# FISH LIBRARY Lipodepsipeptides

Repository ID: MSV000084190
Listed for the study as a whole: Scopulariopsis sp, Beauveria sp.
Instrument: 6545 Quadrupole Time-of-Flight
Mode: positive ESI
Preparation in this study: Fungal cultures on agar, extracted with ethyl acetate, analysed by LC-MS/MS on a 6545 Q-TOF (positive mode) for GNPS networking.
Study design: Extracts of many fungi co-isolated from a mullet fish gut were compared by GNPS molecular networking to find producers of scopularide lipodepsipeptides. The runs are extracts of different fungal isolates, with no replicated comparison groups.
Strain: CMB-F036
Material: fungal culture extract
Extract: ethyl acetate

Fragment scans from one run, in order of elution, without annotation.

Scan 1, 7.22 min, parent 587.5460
{"data": [[73.0264,11.41],[107.0526,6.09],[121.0263,5.02],[310.2458,5.76],[334.2366,7.24],[497.3479,2.62],[515.9558,2.02],[558.9137,11.40],[571.5022,8.07],[587.5452,100.00]]}

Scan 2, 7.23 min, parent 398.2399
{"data": [[57.0330,10.68],[264.1139,7.53],[398.2415,100.00]]}

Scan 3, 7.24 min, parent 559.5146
{"data": [[139.0172,5.08],[209.0755,11.28],[227.1224,11.22],[281.2994,4.93],[285.1305,4.61],[457.2724,4.86],[469.3082,5.22],[474.2731,4.48],[474.4080,4.54],[475.3051,8.65],[515.3275,16.30],[524.4285,9.93],[545.4171,5.48],[559.5137,100.00]]}

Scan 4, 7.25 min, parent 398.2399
{"data": [[57.0674,3.79],[73.0251,13.32],[90.9743,18.33],[107.0845,11.83],[112.1118,5.23],[129.9842,9.08],[160.0837,10.95],[310.3021,5.53],[382.2005,4.38],[383.2213,3.65],[398.2397,100.00]]}

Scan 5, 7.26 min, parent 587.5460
{"data": [[57.0348,14.66],[80.9447,12.79],[131.1032,8.15],[157.1271,5.18],[158.9612,3.49],[270.8152,4.24],[340.2242,4.44],[343.1910,2.96],[423.1173,3.68],[432.2559,6.29],[443.7911,3.99],[486.3056,9.24],[572.5251,4.16],[587.5411,100.00]]}

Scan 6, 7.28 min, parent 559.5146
{"data": [[86.0947,4.84],[134.9997,3.17],[162.9975,3.00],[320.3031,5.37],[376.2983,3.59],[391.2307,2.24],[399.2401,6.84],[411.2602,3.45],[417.2829,2.16],[457.2744,3.55],[503.2897,3.81],[515.3185,12.93],[516.3282,5.87],[559.5128,100.00]]}

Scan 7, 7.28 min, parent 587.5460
{"data": [[81.0690,7.43],[83.0865,3.56],[107.9736,2.16],[147.0819,5.61],[154.0645,5.22],[186.0729,3.10],[213.1624,1.17],[265.1874,2.38],[572.5106,6.35],[587.5503,100.00]]}

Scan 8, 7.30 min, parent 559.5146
{"data": [[60.0439,10.38],[110.0306,4.48],[135.0183,2.77],[209.1124,2.63],[226.1559,7.24],[285.1271,6.26],[319.2185,2.57],[375.6505,3.03],[399.2234,3.67],[471.3235,3.50],[513.3669,10.69],[514.3697,2.67],[515.3165,16.24],[559.5153,100.00]]}

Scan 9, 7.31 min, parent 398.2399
{"data": [[72.0783,3.94],[85.9932,4.02],[90.9768,18.54],[195.9955,6.04],[255.0986,1.36],[287.2498,3.12],[311.1758,5.67],[353.2276,1.38],[356.2427,7.68],[382.1927,6.33],[398.2396,100.00]]}

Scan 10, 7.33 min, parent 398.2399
{"data": [[55.0549,5.47],[73.0285,15.69],[134.0585,4.60],[340.1677,8.39],[357.1806,4.82],[398.2382,100.00]]}

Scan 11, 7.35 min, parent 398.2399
{"data": [[71.0843,4.34],[170.0692,2.07],[208.1286,4.57],[253.1435,12.33],[345.2559,7.32],[358.2056,2.34],[382.1931,8.05],[383.2145,2.58],[398.2406,100.00]]}

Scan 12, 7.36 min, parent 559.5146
{"data": [[177.1344,2.50],[226.1120,7.49],[281.2985,1.40],[354.3161,3.67],[359.3404,10.57],[411.2727,4.09],[426.8446,1.83],[469.2993,1.56],[474.2709,3.88],[515.3190,11.30],[515.3497,6.87],[536.3701,4.20],[559.5144,100.00]]}

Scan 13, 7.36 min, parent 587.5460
{"data": [[201.1671,6.73],[281.1188,1.30],[283.2816,4.16],[434.3615,9.41],[463.2252,6.95],[529.3144,3.55],[562.2651,2.20],[565.3743,3.21],[574.5275,2.72],[575.8407,2.17],[587.5466,100.00]]}

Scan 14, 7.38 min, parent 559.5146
{"data": [[73.0307,2.62],[168.0699,2.76],[174.0101,2.65],[198.1275,5.68],[283.1513,5.97],[317.2940,2.99],[324.3306,3.15],[415.2250,5.08],[448.3839,3.18],[457.2587,4.61],[458.2652,7.29],[503.2968,3.65],[515.3129,12.98],[559.5140,100.00]]}

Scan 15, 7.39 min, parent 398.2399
{"data": [[73.0275,7.42],[79.0141,8.77],[85.9954,16.56],[90.9804,8.28],[215.1626,2.63],[242.8192,2.15],[283.8308,2.96],[313.1682,3.90],[383.2342,3.22],[398.2383,100.00]]}

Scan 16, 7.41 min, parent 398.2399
{"data": [[85.9989,12.45],[107.0850,1.62],[112.0798,2.17],[202.1589,2.68],[235.8211,2.07],[285.2354,5.65],[290.1903,11.00],[315.1614,4.60],[340.1547,1.62],[398.2389,100.00]]}

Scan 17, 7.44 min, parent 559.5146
{"data": [[90.9754,12.03],[111.1116,8.13],[141.0529,5.97],[167.0777,6.55],[182.9999,3.57],[273.3139,3.49],[281.2940,2.62],[309.7886,2.52],[393.3263,4.20],[457.2733,2.96],[491.3119,3.03],[515.3196,20.86],[545.4746,2.93],[559.5142,100.00]]}

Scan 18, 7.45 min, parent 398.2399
{"data": [[60.0803,11.88],[129.9940,1.61],[197.0783,8.72],[270.1901,3.50],[272.2309,3.38],[283.2609,14.95],[398.2407,100.00]]}

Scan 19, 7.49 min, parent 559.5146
{"data": [[107.0872,3.80],[123.0767,8.11],[282.2747,3.47],[339.1486,3.84],[392.3323,1.52],[400.2564,1.96],[419.2359,2.03],[457.2806,2.46],[513.3340,2.40],[515.3127,12.26],[516.3215,5.18],[536.5952,5.55],[544.4893,1.63],[559.5148,100.00]]}

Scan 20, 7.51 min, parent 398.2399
{"data": [[109.1031,6.86],[136.1136,4.68],[137.0561,6.30],[189.1455,9.62],[202.1492,7.96],[313.1747,9.39],[382.1992,11.05],[398.2407,100.00]]}

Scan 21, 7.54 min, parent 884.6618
{"data": [[218.0556,11.01],[257.0814,16.27],[258.0823,8.70],[271.0931,100.00],[272.0991,10.17],[339.1595,15.64],[340.1608,13.34],[408.2310,11.87],[543.3518,10.80],[611.4208,9.02],[747.5248,9.91],[869.6381,36.18],[870.6470,20.95],[884.6684,34.01]]}

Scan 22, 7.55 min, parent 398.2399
{"data": [[73.0278,3.89],[90.9736,5.39],[129.9840,10.15],[195.9927,6.99],[277.8015,3.74],[341.2219,1.99],[353.2245,7.73],[382.2022,9.33],[398.2385,100.00]]}

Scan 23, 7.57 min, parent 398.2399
{"data": [[85.9948,16.09],[95.0822,6.49],[161.1003,10.94],[258.2245,5.16],[295.1820,1.79],[314.1857,2.39],[398.2406,100.00]]}

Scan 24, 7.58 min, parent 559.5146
{"data": [[69.0647,3.22],[99.0797,10.49],[110.0347,4.25],[139.0750,3.59],[169.0472,2.44],[184.0631,3.26],[185.1322,3.73],[223.1486,2.20],[312.2647,2.40],[457.2896,5.77],[469.3140,2.94],[515.3212,5.58],[516.3179,6.26],[559.5160,100.00]]}

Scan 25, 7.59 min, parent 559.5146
{"data": [[75.0035,6.13],[109.1011,1.80],[175.1359,3.47],[222.0707,2.10],[320.2317,5.04],[336.2620,1.86],[340.3054,2.59],[412.0170,6.21],[488.4224,4.94],[515.3159,7.56],[515.3521,5.76],[545.3123,2.87],[557.8570,6.65],[559.5150,100.00]]}

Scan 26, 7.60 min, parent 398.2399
{"data": [[85.9954,3.53],[183.0898,5.62],[312.2614,6.87],[398.2412,100.00]]}

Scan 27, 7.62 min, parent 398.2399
{"data": [[129.9828,2.38],[253.1539,4.00],[274.2524,7.75],[353.2231,3.11],[382.2033,7.03],[398.2380,100.00]]}

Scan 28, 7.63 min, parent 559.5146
{"data": [[68.9928,6.26],[134.0244,10.27],[270.2237,4.77],[347.2441,5.58],[371.2538,4.36],[401.2161,3.21],[457.2728,14.37],[515.3172,40.33],[516.3240,17.77],[517.3318,6.70],[542.4589,4.87],[559.5161,100.00]]}

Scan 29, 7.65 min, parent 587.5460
{"data": [[183.1076,6.36],[249.0283,1.71],[269.1037,1.86],[315.1484,2.39],[353.2366,2.52],[362.2941,5.10],[443.3320,1.55],[531.3867,7.42],[543.3419,3.13],[571.5066,0.95],[572.6064,2.96],[587.5437,100.00]]}

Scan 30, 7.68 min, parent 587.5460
{"data": [[61.9201,0.90],[123.9451,4.84],[165.0917,2.75],[334.2436,2.76],[410.3827,4.73],[446.3658,2.94],[483.7253,1.68],[545.3770,1.69],[573.5681,1.19],[587.5422,100.00]]}
